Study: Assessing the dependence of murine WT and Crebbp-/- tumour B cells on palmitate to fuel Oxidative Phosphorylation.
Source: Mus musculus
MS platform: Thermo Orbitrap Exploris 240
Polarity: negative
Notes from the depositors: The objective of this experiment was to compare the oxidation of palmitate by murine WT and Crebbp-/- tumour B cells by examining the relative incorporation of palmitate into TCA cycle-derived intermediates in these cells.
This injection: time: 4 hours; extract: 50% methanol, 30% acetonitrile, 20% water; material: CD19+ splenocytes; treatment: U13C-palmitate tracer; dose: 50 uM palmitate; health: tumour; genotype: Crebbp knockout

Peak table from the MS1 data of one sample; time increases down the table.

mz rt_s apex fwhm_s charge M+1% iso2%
356.904 908 6.2e5 11 - - -
416.899 908 6.1e5 11 - - -
780.763 908 5.7e5 9 - - -
162.964 908 4.6e5 17 - - -
482.871 908 3.4e5 12 - - -
817.398 908 3.2e5 7 - - -
822.753 908 3.1e5 16 - - -
845.223 908 3.1e5 9 - - -
162.966 908 3.0e5 15 - - -
823.411 908 3.0e5 11 - - -
811.761 908 2.7e5 9 - - -
661.449 908 2.3e5 12 - - -
522.863 908 2.0e5 12 - - -
773.433 908 1.9e5 19 - - -
312.011 908 1.5e5 12 - - -
224.916 908 1.5e5 8 - - -
266.929 908 1.5e5 20 - - -
78.229 908 1.2e5 10 - - -
248.895 908 1.2e5 12 - - -
162.931 908 1.1e5 14 - - -
350.870 908 1.1e5 5 - - -
164.065 908 8.6e4 13 - - -
674.797 909 7.2e5 11 - - -
772.245 909 6.6e5 7 2 61 -
767.413 909 6.0e5 20 - - -
663.806 909 5.7e5 9 - - -
73.030 909 5.1e5 78 - - -
738.112 909 5.0e5 5 - - -
694.806 909 4.9e5 7 - - -
724.773 909 4.9e5 16 - - -
652.815 909 4.6e5 9 - - -
683.774 909 4.4e5 11 - - -
100.002 909 4.2e5 7 - - -
682.124 909 4.0e5 8 - - -
495.841 909 3.8e5 9 - - -
789.738 909 3.7e5 7 3 73 -
180.926 909 3.6e5 14 - - -
789.779 909 3.2e5 7 - - -
689.451 909 3.1e5 6 - - -
602.307 909 3.1e5 9 - - -
73.976 909 2.9e5 10 - - -
788.089 909 2.7e5 10 - - -
73.726 909 2.4e5 11 - - -
164.978 909 2.4e5 15 - - -
362.891 909 2.4e5 11 - - -
99.006 909 2.4e5 12 - - -
860.381 909 2.3e5 15 3 90 -
158.944 909 2.0e5 12 - - -
311.931 909 1.8e5 7 - - -
708.271 909 1.8e5 13 - - -
810.070 909 1.8e5 19 - - -
70.311 909 1.7e5 12 - - -
747.089 909 1.7e5 10 - - -
392.855 909 1.6e5 11 - - -
795.415 909 1.5e5 13 - - -
271.938 909 1.4e5 8 - - -
468.856 909 1.3e5 14 - - -
725.440 909 1.3e5 11 - - -
640.791 909 1.2e5 9 - - -
633.294 910 7.7e5 9 2 57 -
431.868 910 6.3e5 6 - - -
855.726 910 6.1e5 8 - - -
685.788 910 6.1e5 12 - - -
91.637 910 6.0e5 11 - - -
568.833 910 5.9e5 14 - - -
716.788 910 5.4e5 8 - - -
760.094 910 5.3e5 5 - - -
739.258 910 4.4e5 13 2 93 -
526.841 910 4.0e5 12 - - -
747.788 910 3.7e5 6 - - -
897.703 910 3.7e5 10 - - -
303.909 910 3.7e5 13 - - -
746.755 910 3.3e5 5 - - -
866.716 910 3.3e5 10 - - -
83.724 910 3.1e5 8 - - -
792.241 910 3.0e5 10 2 96 -
286.891 910 2.9e5 11 - - -
692.781 910 2.9e5 13 - - -
136.983 910 2.8e5 14 - - -
745.434 910 2.8e5 8 - - -
719.429 910 2.8e5 7 - - -
387.878 910 2.7e5 11 - - -
814.236 910 2.7e5 9 - - -
79.863 910 2.6e5 12 - - -
181.009 910 2.4e5 11 - - -
895.368 910 2.3e5 24 - - -
845.392 910 2.1e5 14 3 128 -
454.876 910 2.1e5 12 - - -
352.862 910 2.0e5 11 - - -
76.198 910 2.0e5 10 - - -
402.883 910 1.9e5 13 - - -
183.984 910 1.9e5 15 - - -
205.966 910 1.8e5 12 - - -
803.069 910 1.8e5 11 3 126 -
200.957 910 1.8e5 26 - - -
344.877 910 1.8e5 8 - - -
91.971 910 1.7e5 12 - - -
277.925 910 1.7e5 14 - - -
110.216 910 1.2e5 13 - - -
838.056 911 6.9e5 5 - - -
